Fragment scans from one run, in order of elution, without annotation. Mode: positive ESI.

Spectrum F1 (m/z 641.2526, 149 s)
above 50% of base peak: [371.2278]
20-50%: [133.0858]
5-20%: [89.0599 156.0116 177.1110 271.0313 372.2305]

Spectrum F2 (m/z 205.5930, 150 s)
above 50% of base peak: [161.0637 183.0775]
20-50%: [126.0433 139.0519 145.0168 189.0437]
5-20%: [117.0370 124.9919 140.0100 146.0240 148.0572 163.0275 181.0349 188.0298]

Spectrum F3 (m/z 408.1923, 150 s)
above 50% of base peak: [349.1832 408.1925]
5-20%: [350.1871]

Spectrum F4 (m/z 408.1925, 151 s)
above 50% of base peak: [349.1830 408.1919]
5-20%: [350.1871]

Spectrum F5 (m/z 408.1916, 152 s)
above 50% of base peak: [349.1822 408.1914]
5-20%: [350.1872]

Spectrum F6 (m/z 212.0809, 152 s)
above 50% of base peak: [212.0806]
5-20%: [139.0526 148.0578 161.0656 190.0648]
below 5%: [104.0300 125.0023 126.0511 145.0235 152.0653 168.0560 181.0587 189.0382 195.1283]

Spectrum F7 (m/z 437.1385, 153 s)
above 50% of base peak: [437.1382]
20-50%: [435.2213]
5-20%: [189.0424 207.0559 221.0723 379.1285]
below 5%: [134.0468 138.0548 233.0672 237.0760 263.0879 329.1082 335.1396 337.0094]

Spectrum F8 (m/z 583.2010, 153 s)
above 50% of base peak: [583.1970]
5-20%: [223.9929 298.1020 453.4677 463.2505 463.2923 464.2723 469.2444 503.2398 506.1770 527.2296 567.2703 580.2172 581.2305]

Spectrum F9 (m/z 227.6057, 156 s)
above 50% of base peak: [183.0766 205.0916]
20-50%: [145.0168 161.0638 163.0283 189.0440 207.0542]
5-20%: [139.0546 174.0733 181.0385 196.0875]
below 5%: [147.0482 180.1003 193.0692]

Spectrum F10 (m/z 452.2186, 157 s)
above 50% of base peak: [393.2099 452.2187]
5-20%: [394.2130]
below 5%: [395.2121]

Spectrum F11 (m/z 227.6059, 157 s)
above 50% of base peak: [205.0910]
20-50%: [161.0645 163.0289 183.0782 189.0451 207.0535]
5-20%: [100.9905 126.0433 139.0520 143.0026 145.0150 174.0703 181.0343 206.0969]

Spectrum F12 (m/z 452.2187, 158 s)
above 50% of base peak: [393.2096 452.2195]
5-20%: [394.2140]

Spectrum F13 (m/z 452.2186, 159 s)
above 50% of base peak: [393.2094 452.2187]
5-20%: [394.2132]

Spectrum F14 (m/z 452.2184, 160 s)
above 50% of base peak: [393.2091 452.2191]
5-20%: [394.2130]
below 5%: [395.2110]

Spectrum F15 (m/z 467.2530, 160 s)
above 50% of base peak: [465.1941]
20-50%: [407.1886]
5-20%: [408.1891 467.2463]
below 5%: [349.1834]

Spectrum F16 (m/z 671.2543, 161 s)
above 50% of base peak: [671.2546]
20-50%: [551.2991]
5-20%: [180.0555 203.0885 277.0768 334.1109 419.1717 434.2106 552.3166 569.3243 577.2553 622.0242 669.2386 669.2927]

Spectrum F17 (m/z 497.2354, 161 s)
above 50% of base peak: [495.2401 497.2371]
below 5%: [393.2104]

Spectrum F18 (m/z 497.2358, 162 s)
above 50% of base peak: [495.2412 497.2353]

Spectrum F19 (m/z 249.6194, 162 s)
above 50% of base peak: [227.1042]
20-50%: [145.0169 161.0649 163.0300 183.0782 189.0436 205.0907 207.0532 233.0703]
5-20%: [89.0597 139.0517 174.0711 196.0842 218.0978]

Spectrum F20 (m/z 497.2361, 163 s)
above 50% of base peak: [495.2412]
5-20%: [437.2371 497.2390]
below 5%: [438.2400]

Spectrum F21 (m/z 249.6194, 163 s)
above 50% of base peak: [205.0918 227.1039]
20-50%: [161.0644 163.0275 183.0792 207.0522 233.0695]
5-20%: [139.0525 145.0170 174.0715 181.0359 189.0463 196.0892]
below 5%: [152.0564]

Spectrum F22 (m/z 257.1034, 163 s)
above 50% of base peak: [161.0646 183.0784 205.0890 257.1040]
20-50%: [138.0325 147.0378 155.0432 174.0746 205.0166 227.1018 233.0687 247.0501 249.0406 251.0782]

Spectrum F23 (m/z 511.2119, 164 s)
above 50% of base peak: [509.2201 511.2131]
5-20%: [451.2136]
below 5%: [207.0533 233.0775 251.0773 393.2061 452.2278]

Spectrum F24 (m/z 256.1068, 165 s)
above 50% of base peak: [256.1079]
20-50%: [161.0651 205.0910]
5-20%: [132.0445 139.0565 146.0462 152.0591 159.0555 181.0638 183.0772 207.0532 227.1029 233.0698 234.0934]

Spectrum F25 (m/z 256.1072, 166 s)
above 50% of base peak: [256.1070]
20-50%: [146.0409 183.0786]
5-20%: [115.0058 139.0526 148.0390 152.1268 161.0729 163.0266 205.0907 209.0448 225.0871 227.1064 239.1503]

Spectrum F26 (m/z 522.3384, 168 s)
above 50% of base peak: [89.0595 503.3063 520.3328]
20-50%: [133.0858 177.1116 504.3096]
5-20%: [221.1378 271.1310 505.3133]
below 5%: [87.0440 134.0887 265.1639 459.2794 522.3376]

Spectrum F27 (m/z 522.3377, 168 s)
above 50% of base peak: [89.0598 503.3058 520.3328]
20-50%: [133.0856 177.1119 504.3101]
5-20%: [221.1383 271.1305 505.3128]
below 5%: [87.0437 265.1640 309.1917 459.2766 522.3387]

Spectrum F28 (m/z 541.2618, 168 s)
above 50% of base peak: [539.2675]
20-50%: [541.2628]
5-20%: [481.2619]

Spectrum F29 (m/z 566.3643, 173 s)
above 50% of base peak: [547.3319 564.3586]
20-50%: [89.0598 133.0854]
5-20%: [177.1118 221.1381 548.3354 566.3644]
below 5%: [87.0444 293.1441 549.3369]

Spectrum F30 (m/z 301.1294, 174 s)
above 50% of base peak: [205.0162 301.1263]
20-50%: [89.0607 138.0355 147.0371 160.0463 160.9890 161.0662 168.0529 178.9978 182.0599 207.0533 249.0411 249.1133]

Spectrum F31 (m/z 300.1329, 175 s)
above 50% of base peak: [300.1329]
5-20%: [145.0146 159.0475 161.0659 168.0517 181.0610 183.0776 189.0418 190.0691 196.0884 205.0925 225.0892 233.0686 249.1192]

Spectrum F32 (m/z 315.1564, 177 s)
above 50% of base peak: [315.1566]
5-20%: [207.0549 233.0676 277.0961 293.1436]
below 5%: [89.0593 145.0176 161.0627 183.0780 189.0443 196.0860 218.1010 251.0784 271.1321]

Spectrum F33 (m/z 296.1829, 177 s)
above 50% of base peak: [89.0598 133.0853]
20-50%: [80.0551 177.1110]
5-20%: [87.0454 102.0677 111.0745 124.0797 134.0904 146.0927 155.0999]
below 5%: [90.0631 151.0977 178.1112]

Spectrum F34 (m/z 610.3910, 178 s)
above 50% of base peak: [608.3857]
20-50%: [89.0598 133.0857 591.3595]
5-20%: [177.1121 592.3622 610.3890]
below 5%: [87.0433]

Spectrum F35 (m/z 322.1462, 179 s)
above 50% of base peak: [322.1467]
5-20%: [89.0594 139.0520 145.0186 155.0456 159.0498 168.0547 181.0622 203.0784 207.0577 218.0992 225.0847 233.0736 271.1333]

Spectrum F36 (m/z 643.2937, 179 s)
above 50% of base peak: [643.2922]
20-50%: [641.2991]
5-20%: [251.0773]
below 5%: [163.0337 235.0559 276.2445 363.1547 378.1566 482.2640 552.2137 556.1452 583.2927 611.3135 640.7303]

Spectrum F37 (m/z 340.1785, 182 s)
above 50% of base peak: [340.1791]
5-20%: [338.1712]
below 5%: [89.0591 133.0842 144.0774 166.0896 233.0710 243.0927 264.1232 316.1656 329.1884 337.1729 337.6719 338.6752]

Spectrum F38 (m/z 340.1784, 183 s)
above 50% of base peak: [340.1791]
below 5%: [89.0603 133.0830 138.0335 151.0493 167.0930 207.0536 234.0702 305.0893 329.6899 337.1774 337.6797 338.1711 338.6766]

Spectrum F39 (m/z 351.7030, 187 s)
above 50% of base peak: [89.0592 133.0856 144.0770 188.1040]
20-50%: [166.0905 177.1135 210.1163]
5-20%: [122.0597 131.0692 144.0451 159.0930 232.1300 276.1599 331.1816]

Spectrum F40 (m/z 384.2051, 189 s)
above 50% of base peak: [384.2052]
5-20%: [89.0595 133.0848 144.0780 381.6977]
below 5%: [134.0869 166.0888 177.1138 188.1034 210.1136 254.1427 373.2181 373.7168 382.2001]

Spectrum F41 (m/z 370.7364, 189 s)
above 50% of base peak: [89.0595 133.0858]
20-50%: [177.1119]
5-20%: [124.0803 144.0766 155.1002 166.0900 188.1032 199.1261 210.1179 221.1406 243.1536 362.2234 369.1794]

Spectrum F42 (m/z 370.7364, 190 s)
above 50% of base peak: [89.0594 133.0858]
20-50%: [102.0666 155.0993 177.1118 188.1030]
5-20%: [80.0542 124.0805 131.0702 144.0770 166.0907 199.1251 221.1384 362.2243]

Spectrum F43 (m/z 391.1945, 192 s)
above 50% of base peak: [391.1965]
20-50%: [89.0602 133.0856]
5-20%: [124.0821 131.0692 155.0977 177.1098 188.1004]
below 5%: [90.0628 102.0673 144.0776 166.0901 199.1294 221.1406]

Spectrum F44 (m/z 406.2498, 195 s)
above 50% of base peak: [89.0598 133.0857 177.1124]
20-50%: [155.0992]
5-20%: [80.0544 102.0677 124.0812 131.0700 146.0938 199.1255 221.1381 243.1512 265.1646]
below 5%: [90.0637]

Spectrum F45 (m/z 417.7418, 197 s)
above 50% of base peak: [89.0596 133.0870]
20-50%: [144.0777 166.0911 188.1043 210.1172]
5-20%: [87.0423 90.0628 177.1107 221.1395 232.1298 254.1433 391.1950 417.7382]

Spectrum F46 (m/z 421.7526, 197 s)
above 50% of base peak: [89.0609 103.0386 133.0857 177.1127]
20-50%: [87.0420 103.0740 147.0645 166.0890 188.1016 210.1141 406.2490 420.1979]
5-20%: [195.0914 199.1239]

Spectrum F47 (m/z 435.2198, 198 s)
above 50% of base peak: [133.0851 435.2199]
20-50%: [89.0589]
5-20%: [80.0536 103.0373 144.0793 155.1007 166.0882 177.1120 199.1241 210.1178 221.1397 243.1584 265.1593]

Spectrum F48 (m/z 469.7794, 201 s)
above 50% of base peak: [89.0600 133.0849 461.2675]
20-50%: [144.0787 166.0896 177.1127 188.1024 210.1172 221.1391 232.1298 254.1422 458.7916 461.7708]
5-20%: [265.1641]

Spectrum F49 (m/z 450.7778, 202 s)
above 50% of base peak: [89.0600 133.0854 177.1127]
20-50%: [102.0675 155.0994 199.1248 221.1373]
5-20%: [111.0747 124.0800 134.0919 146.0924 219.1225 265.1675 431.3136]

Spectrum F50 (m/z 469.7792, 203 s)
above 50% of base peak: [89.0590 133.0856]
20-50%: [144.0790 166.0887 177.1125 188.1026 210.1154 254.1431 461.2731]
5-20%: [199.1261 221.1363 232.1288 265.1668 461.7693]

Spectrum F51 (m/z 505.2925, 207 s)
above 50% of base peak: [89.0597 133.0859]
20-50%: [144.0784 166.0896 177.1134 188.1035 210.1177 221.1380 232.1301]
5-20%: [155.0986 178.1151 199.1241 243.1535 265.1659]

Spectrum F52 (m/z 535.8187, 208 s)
above 50% of base peak: [89.0599 133.0858 527.3036 535.8192]
20-50%: [144.0773 177.1106 188.1041 210.1175 232.1309 254.1426 527.8148]
5-20%: [166.0898 525.3335 528.3107]

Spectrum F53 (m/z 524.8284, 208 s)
above 50% of base peak: [89.0597 133.0856 177.1121 523.2750]
20-50%: [188.1026 210.1137 221.1376]
5-20%: [87.0452 144.0775 166.0909 199.1238 232.1297 254.1425 309.1949]

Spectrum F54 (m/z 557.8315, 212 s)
above 50% of base peak: [89.0599 133.0858 177.1130]
20-50%: [188.1046 221.1392 232.1308 549.3227 557.8324]
5-20%: [87.0422 134.0930 254.1402 265.1619 276.1569 549.8162]

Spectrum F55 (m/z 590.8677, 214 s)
above 50% of base peak: [89.0591 133.0854 177.1121]
20-50%: [221.1404 589.3134]
5-20%: [87.0451 144.0774 166.0909 188.1043 210.1187 232.1307 243.1520 254.1402 590.8720]

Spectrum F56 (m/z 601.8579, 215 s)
above 50% of base peak: [89.0594 133.0854 601.8591]
20-50%: [177.1120 221.1347 593.3470 599.3793]
5-20%: [144.0792 188.1029 232.1308 590.8703 591.3712 593.8465 599.8821]

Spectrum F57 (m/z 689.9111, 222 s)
above 50% of base peak: [133.0851 689.9087]
20-50%: [89.0597 177.1128 687.4371 687.9395]
5-20%: [144.0787 221.1392 232.1339 251.0801 678.9277 679.4163 681.3953 681.9103]

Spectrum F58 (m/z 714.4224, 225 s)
above 50% of base peak: [89.0590 133.0851 177.1135 221.1389 711.9193]
20-50%: [199.1273 243.1478 265.1656 712.4258]
5-20%: [131.0694 134.0890 146.0882 287.1800 711.3986]

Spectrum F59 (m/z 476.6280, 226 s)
above 50% of base peak: [89.0601 133.0848]
20-50%: [102.0676 124.0822 146.0945 155.0990 177.1135 221.1354]
5-20%: [80.0561 87.0456 111.0728 134.0910 188.1049 199.1196]

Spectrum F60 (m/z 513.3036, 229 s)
above 50% of base peak: [89.0608 133.0857]
20-50%: [102.0677 124.0812 146.0923 166.0893 177.1127 215.1258 221.1398]
5-20%: [103.0389 144.0778 168.1082 188.1056 199.1247]

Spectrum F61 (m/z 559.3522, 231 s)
above 50% of base peak: [215.1265]
20-50%: [89.0601 133.0855 523.3139 557.3142 557.6440]
5-20%: [177.1132 216.1336 232.1275 259.1527 303.1789 541.3268 555.9797 559.3453]

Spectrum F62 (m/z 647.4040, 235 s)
above 50% of base peak: [215.1277]
20-50%: [259.1539 647.4085]
5-20%: [89.0587 133.0870 197.1188 216.1284 303.1811 347.2053 611.3619 629.3729]
below 5%: [115.0766 135.0845 260.1581]

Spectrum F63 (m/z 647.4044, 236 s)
above 50% of base peak: [215.1277]
5-20%: [89.0591 133.0875 177.1112 216.1292 259.1526 303.1813 611.3675 629.3795 647.4057]
below 5%: [125.0945 259.1151 347.2005 612.3649]

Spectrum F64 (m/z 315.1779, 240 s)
above 50% of base peak: [315.1755]
5-20%: [105.0713 117.0707 127.1191 159.0862 201.0512 212.2024 225.0616 253.0051 257.1287 282.0421 291.1504 313.2325]
below 5%: [297.2152]

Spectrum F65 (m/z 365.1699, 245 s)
above 50% of base peak: [365.1699]
5-20%: [107.0843 160.0377 161.1320 292.0569 307.1177 329.1840]
below 5%: [150.9394 169.0674 187.1474 203.1458 291.1087 330.1654 346.2088]

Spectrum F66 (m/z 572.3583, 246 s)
above 50% of base peak: [229.1446]
20-50%: [87.0446 89.0582 133.0851 155.0952 168.1059 177.1104 230.1503 555.3438 569.3130 572.3557]
5-20%: [124.0801 199.1167 256.1579]

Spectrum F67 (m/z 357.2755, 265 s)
above 50% of base peak: [357.2795]
5-20%: [121.0998 123.0469 127.0742 135.1157 153.0894 162.1318 177.0665 177.1256 187.1477 195.1346 249.1878 297.1750 355.2849]

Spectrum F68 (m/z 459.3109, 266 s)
above 50% of base peak: [251.1812 269.1887 423.2874 459.3100]
20-50%: [95.0474 223.1519 253.1941 287.2008 405.2808 424.2997 441.2932]
5-20%: [133.0883 158.1050 406.2974]

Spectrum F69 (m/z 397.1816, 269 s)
above 50% of base peak: [133.0906 190.1661 240.1570 240.9603 256.2420 337.1501 395.1674 395.2185]
20-50%: [143.1019 186.9617 241.9906 296.3270 357.2638 380.2787]

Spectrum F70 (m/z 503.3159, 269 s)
above 50% of base peak: [503.3169]
5-20%: [96.0916 105.0315 113.0646 124.0812 146.0924 158.0769 159.0803 187.1540 217.1229 221.1915 263.1275 385.1945 448.7567]

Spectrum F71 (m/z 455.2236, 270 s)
above 50% of base peak: [455.2261]
5-20%: [85.0670 116.0691 155.0734 171.1355 204.1082 220.0097 251.1810 396.2011 409.2846 411.1530 437.0316 453.1661 453.2837]

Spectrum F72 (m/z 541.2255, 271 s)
above 50% of base peak: [541.2233]
5-20%: [102.0682 113.0585 146.0976 175.0934 177.1151 220.1461 225.0778 301.1284 348.0714 421.1960 539.1847 539.2456 539.3069]

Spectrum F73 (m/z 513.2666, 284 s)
above 50% of base peak: [461.2249 513.2637]
20-50%: [425.1979 443.2129 462.2205 489.2145]
5-20%: [124.0390 217.1186 363.1989 407.1927 444.2029 463.2266 471.2057 490.2143]

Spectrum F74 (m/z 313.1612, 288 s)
above 50% of base peak: [111.0827 119.0863 139.0817 145.0490 169.1627 172.0886 183.1322 251.1628 264.0663 295.2110 297.1938 311.1921]
20-50%: [151.1045 222.1301]

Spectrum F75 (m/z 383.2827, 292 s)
above 50% of base peak: [171.1380]
5-20%: [172.1423 365.2554]

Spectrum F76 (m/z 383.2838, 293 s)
above 50% of base peak: [171.1380]
5-20%: [172.1422 365.2514]
below 5%: [147.1173 381.1874]

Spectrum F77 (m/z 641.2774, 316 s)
above 50% of base peak: [639.3000 641.2780]
20-50%: [199.1476 581.2597]
5-20%: [520.2579 521.2402 579.2802 580.2847 582.2779]
below 5%: [259.1690 331.1942 339.1932 401.1949 519.2581]

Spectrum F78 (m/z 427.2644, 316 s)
above 50% of base peak: [285.2421]
20-50%: [365.2095 408.2493]
5-20%: [211.2026 216.0698 254.2477 286.2484 427.2589]
below 5%: [124.0169 229.2160 248.1727 287.2407 307.1872 425.2569]

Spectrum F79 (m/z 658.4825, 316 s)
above 50% of base peak: [117.0901 175.1335 233.1718]
20-50%: [291.2204 349.2536 655.3380 656.3376 658.4802]
5-20%: [115.0730 133.0882 176.1313 350.2612 599.4320 656.2772]

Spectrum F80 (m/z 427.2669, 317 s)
above 50% of base peak: [285.2419]
5-20%: [131.0844 211.2086 216.0611 254.2468 286.2465 365.2076 408.2467 409.2580 425.2744 427.2636]
below 5%: [169.9775 229.2094 382.0965]

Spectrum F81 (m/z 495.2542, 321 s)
above 50% of base peak: [495.2600]
5-20%: [105.0712 119.0855 133.1009 149.1335 175.1471 315.1924 356.2183 375.2124 415.2424 435.2368 436.2332 437.2145 493.2344]

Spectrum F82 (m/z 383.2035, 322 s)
above 50% of base peak: [383.2016]
5-20%: [85.0597 128.0457 133.0616 133.0999 185.1022 197.1298 199.1491 207.0999 211.2156 247.1714 277.0151 365.2318 365.3026]

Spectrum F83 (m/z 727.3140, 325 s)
above 50% of base peak: [725.3383 727.3151]
20-50%: [225.1643 667.3013]
5-20%: [133.0856 167.0880 414.2774 545.2745 607.2806 665.3132 668.2928]
below 5%: [265.1954 269.2068 283.2048]

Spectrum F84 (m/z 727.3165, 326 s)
above 50% of base peak: [725.3373 727.3195]
20-50%: [285.1830 665.3104 667.3021]
5-20%: [129.0690 169.1047 226.1627 286.1887 425.2306 605.2968 607.2834 668.3063 724.4150]

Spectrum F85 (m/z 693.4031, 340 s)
above 50% of base peak: [693.4070]
5-20%: [199.1689 349.1804 371.1647 635.3892 691.4557]
below 5%: [115.0772 164.0570 185.0271 210.1165 351.1414 525.2934 577.3338 621.5834]

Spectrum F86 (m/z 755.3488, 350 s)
above 50% of base peak: [753.4966 755.3476]
20-50%: [695.3269 753.3633]
5-20%: [171.1358 183.1148 253.1948 254.1996 455.2448 575.2794 635.3078 693.3376 696.3325]
below 5%: [636.2994]

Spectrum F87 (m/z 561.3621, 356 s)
above 50% of base peak: [561.3643]
5-20%: [89.0627 133.0840 166.0901 177.1139 267.1192 512.3224 512.8165 558.3713 559.3802]
below 5%: [87.0383 102.0693 159.1206 215.1928]

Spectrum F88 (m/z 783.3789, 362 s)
above 50% of base peak: [781.4008 783.3832]
20-50%: [723.3588]
5-20%: [133.0849 483.2627 541.3081 601.3381 661.3077 661.3647 663.3299 721.3737 722.3950 724.3721 779.3768]

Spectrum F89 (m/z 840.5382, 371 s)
above 50% of base peak: [840.5385]
5-20%: [837.5036 838.0031 838.5044]
below 5%: [89.0600 133.0855 177.1121 227.2012 228.2021 265.1676 639.3586 836.5838 839.0121]

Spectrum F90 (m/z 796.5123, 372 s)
above 50% of base peak: [796.5118]
5-20%: [793.4760 793.9799]
below 5%: [89.0595 133.0853 177.1128 227.2008 228.2034 291.2314 595.3304 792.5581 794.4811 794.9805]

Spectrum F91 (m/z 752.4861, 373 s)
above 50% of base peak: [752.4860]
below 5%: [89.0593 133.0855 227.2005 228.2034 551.3054 749.4523 749.9472]

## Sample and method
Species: Homo sapiens
Instrument: maXis
Study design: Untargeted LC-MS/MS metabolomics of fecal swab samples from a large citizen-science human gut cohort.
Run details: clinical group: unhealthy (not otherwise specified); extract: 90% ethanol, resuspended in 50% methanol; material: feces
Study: AmericanGut3K dataset
